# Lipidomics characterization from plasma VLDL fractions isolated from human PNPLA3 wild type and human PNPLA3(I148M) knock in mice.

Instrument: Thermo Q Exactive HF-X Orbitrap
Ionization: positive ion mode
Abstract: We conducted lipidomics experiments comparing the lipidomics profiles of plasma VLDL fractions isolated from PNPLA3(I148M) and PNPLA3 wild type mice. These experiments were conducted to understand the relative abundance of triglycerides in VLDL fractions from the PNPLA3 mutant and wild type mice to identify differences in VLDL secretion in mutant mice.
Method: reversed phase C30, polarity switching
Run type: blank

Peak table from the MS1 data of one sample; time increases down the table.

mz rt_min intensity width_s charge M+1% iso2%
658.511 23.55 3.8e5 6 - - -
255.181 23.58 3.7e5 23 - - -
507.514 23.58 3.4e5 13 - - -
1052.078 23.59 4.2e5 22 - - -
215.125 23.59 4.2e5 16 - - -
494.477 23.59 4.1e5 29 - - -
207.085 23.59 3.7e5 42 - - -
1121.187 23.59 3.6e5 7 - - -
596.579 23.59 3.4e5 12 - - -
685.695 23.59 3.4e5 6 - - -
845.849 23.61 4.9e5 31 - - -
1091.140 23.61 4.7e5 16 - - -
723.511 23.61 4.5e5 36 - - -
730.659 23.61 4.2e5 10 - - -
923.957 23.61 4.2e5 13 - - -
732.724 23.61 3.6e5 13 - - -
748.525 23.61 3.5e5 32 - - -
772.676 23.61 3.5e5 10 - - -
256.175 23.61 3.2e5 19 - - -
556.442 23.61 3.1e5 13 - - -
1051.136 23.61 3.0e5 6 - - -
239.104 23.61 3.0e5 5 - - -
409.255 23.62 4.6e5 105 - - -
1168.168 23.62 4.4e5 31 - - -
510.405 23.62 4.3e5 17 - - -
243.181 23.62 4.2e5 29 - - -
972.008 23.64 4.2e5 26 - - -
976.999 23.65 4.1e5 38 - - -
873.882 23.65 4.0e5 23 - - -
231.135 23.65 4.0e5 21 - - -
231.093 23.65 3.9e5 92 - - -
1107.132 23.65 3.6e5 7 - - -
714.659 23.65 3.1e5 18 - - -
659.601 23.65 3.0e5 6 - - -
542.427 23.65 2.9e5 16 - - -
887.915 23.66 4.8e5 33 - - -
282.117 23.66 4.5e5 39 - - -
503.494 23.66 4.1e5 16 - - -
277.140 23.66 3.9e5 20 - - -
254.124 23.66 3.6e5 17 - - -
455.377 23.66 3.5e5 6 - - -
775.695 23.66 3.0e5 9 - - -
1239.249 23.68 3.8e5 5 - - -
955.010 23.68 3.8e5 20 - - -
734.729 23.68 3.8e5 8 - - -
538.509 23.68 3.4e5 13 - - -
315.177 23.68 2.8e5 13 - - -
843.846 23.69 4.8e5 14 - - -
224.830 23.69 4.4e5 28 - - -
421.352 23.71 3.8e5 32 - - -
658.510 23.71 3.1e5 7 - - -
213.110 23.72 4.2e5 68 - - -
1038.028 23.72 3.6e5 7 - - -
568.549 23.72 2.9e5 9 - - -
646.668 23.72 2.7e5 5 - - -
860.765 23.74 4.1e5 14 - - -
232.112 23.74 4.0e5 12 - - -
507.514 23.74 3.6e5 35 - - -
227.100 23.74 3.6e5 11 - - -
224.826 23.75 4.1e5 6 - - -
1133.223 23.75 3.5e5 28 - - -
540.447 23.75 3.4e5 23 - - -
517.510 23.75 3.1e5 7 - - -
257.124 23.77 4.8e5 149 - - -
901.912 23.77 4.2e5 7 - - -
929.935 23.77 3.9e5 24 - - -
1141.139 23.77 3.8e5 12 - - -
652.642 23.77 3.6e5 9 - - -
853.916 23.77 3.1e5 23 - - -
1153.177 23.77 3.0e5 9 - - -
855.788 23.78 3.0e5 7 - - -
639.631 23.79 3.6e5 10 - - -
896.936 23.79 3.5e5 11 - - -
550.540 23.79 3.4e5 11 - - -
1119.171 23.81 3.3e5 8 - - -
272.969 23.81 2.9e5 10 - - -
943.977 23.82 4.7e5 23 - - -
1052.079 23.84 4.0e5 15 - - -
285.167 23.84 3.1e5 18 - - -
279.181 23.84 2.4e5 6 - - -
923.958 23.85 3.9e5 10 - - -
806.815 23.85 3.6e5 11 - - -
451.451 23.85 3.0e5 16 - - -
938.948 23.87 4.1e5 22 - - -
1092.140 23.87 3.6e5 18 - - -
551.241 23.87 3.4e5 10 - - -
1049.055 23.87 3.2e5 6 - - -
947.912 23.87 2.6e5 8 - - -
562.575 23.88 3.3e5 6 - - -
229.155 23.90 4.8e5 129 - - -
645.631 23.90 3.7e5 7 - - -
551.521 23.90 3.1e5 17 - - -
969.888 23.90 3.1e5 17 - - -
1053.084 23.90 2.6e5 7 - - -
578.572 23.90 2.6e5 6 - - -
1211.217 23.91 3.8e5 21 - - -
244.165 23.91 3.5e5 21 - - -
266.172 23.91 3.5e5 8 - - -
972.007 23.91 3.3e5 8 - - -
1094.161 23.91 3.2e5 6 - - -
313.162 23.91 3.1e5 4 - - -
671.681 23.91 2.7e5 9 - - -
1106.196 23.92 4.5e5 62 - - -
1079.104 23.92 4.2e5 49 - - -
204.117 23.92 3.3e5 9 - - -
535.546 23.92 3.0e5 9 - - -
1064.111 23.94 3.9e5 10 - - -
746.759 23.94 3.5e5 11 - - -
337.104 23.94 3.5e5 38 - - -
344.228 23.94 2.5e5 6 - - -
772.676 23.95 4.1e5 22 - - -
223.192 23.95 3.6e5 27 - - -
269.172 23.95 2.9e5 16 - - -
1180.203 23.97 3.9e5 36 - - -
695.693 23.97 3.4e5 10 - - -
254.124 23.97 3.2e5 12 - - -
271.227 23.98 4.0e5 35 - - -
760.220 24.00 4.2e5 35 - - -
915.946 24.00 3.5e5 10 - - -
730.656 24.00 3.5e5 6 - - -
409.312 24.00 3.3e5 10 - - -
568.548 24.00 3.2e5 20 - - -
202.138 24.00 2.9e5 8 - - -
1105.121 24.00 2.7e5 9 - - -
227.100 24.01 4.0e5 15 - - -
1093.154 24.01 3.7e5 19 1 88 -
294.155 24.01 3.6e5 12 - - -
685.695 24.01 3.1e5 10 - - -
265.238 24.01 2.8e5 6 - - -
536.505 24.03 4.5e5 53 - - -
226.174 24.03 3.3e5 27 - - -
702.731 24.03 3.3e5 14 - - -
527.435 24.04 3.4e5 17 - - -
658.510 24.04 3.3e5 6 - - -
1052.078 24.05 4.8e5 21 - - -
531.525 24.05 4.2e5 23 - - -
664.645 24.05 3.7e5 20 - - -
290.234 24.05 3.2e5 16 - - -
311.144 24.05 3.0e5 9 - - -
451.451 24.05 3.0e5 5 - - -
788.786 24.07 3.6e5 6 - - -
301.162 24.07 3.4e5 5 - - -
704.692 24.07 3.1e5 18 - - -
535.546 24.08 4.7e5 12 - - -
1141.140 24.08 4.4e5 16 - - -
997.023 24.08 4.0e5 9 - - -
354.336 24.08 3.9e5 9 - - -
1027.070 24.08 3.6e5 6 - - -
745.695 24.08 3.0e5 5 - - -
714.659 24.08 3.0e5 8 - - -
364.342 24.10 4.4e5 71 - - -
923.958 24.10 3.9e5 12 - - -
494.477 24.10 3.7e5 12 - - -
1161.253 24.10 3.3e5 10 - - -
1021.024 24.11 4.3e5 8 - - -
929.935 24.11 4.1e5 11 - - -
645.630 24.11 3.6e5 6 - - -
413.266 24.11 3.2e5 17 - - -
873.881 24.11 3.1e5 3 - - -
265.166 24.11 3.0e5 34 - - -
1153.175 24.13 3.9e5 13 - - -
231.145 24.13 3.8e5 27 - - -
551.241 24.14 4.1e5 23 - - -
681.484 24.14 3.5e5 14 - - -
540.447 24.14 3.5e5 19 - - -
1140.135 24.16 4.8e5 10 - - -
1036.081 24.16 4.5e5 21 - - -
333.188 24.16 3.9e5 58 - - -
659.601 24.16 3.4e5 15 - - -
256.175 24.16 3.4e5 13 - - -
409.312 24.16 3.2e5 10 - - -
1078.094 24.16 2.6e5 10 - - -
1054.097 24.17 4.5e5 27 - - -
887.915 24.17 4.3e5 20 - - -
915.945 24.17 3.7e5 23 - - -
319.284 24.17 2.6e5 15 - - -
1011.070 24.18 4.1e5 6 - - -
1000.983 24.18 4.0e5 10 - - -
806.815 24.18 3.8e5 17 - - -
243.145 24.18 3.6e5 10 - - -
246.101 24.18 3.4e5 9 - - -
277.140 24.20 4.8e5 36 - - -
323.145 24.20 3.8e5 7 - - -
213.098 24.20 3.7e5 16 - - -
1051.137 24.20 3.4e5 32 - - -
896.935 24.21 4.0e5 8 - - -
229.166 24.21 3.9e5 16 - - -
393.333 24.21 2.9e5 8 - - -
695.693 24.21 2.7e5 10 - - -
985.993 24.23 4.5e5 19 - - -
845.849 24.23 3.7e5 16 - - -
911.923 24.23 3.6e5 13 - - -
550.540 24.23 3.5e5 21 - - -
211.180 24.23 3.2e5 10 - - -
926.979 24.24 4.9e5 67 - - -
279.093 24.24 4.1e5 95 - - -
311.144 24.24 3.6e5 33 - - -
272.155 24.24 3.4e5 19 - - -
282.117 24.24 3.4e5 10 - - -
219.086 24.24 2.9e5 6 - - -
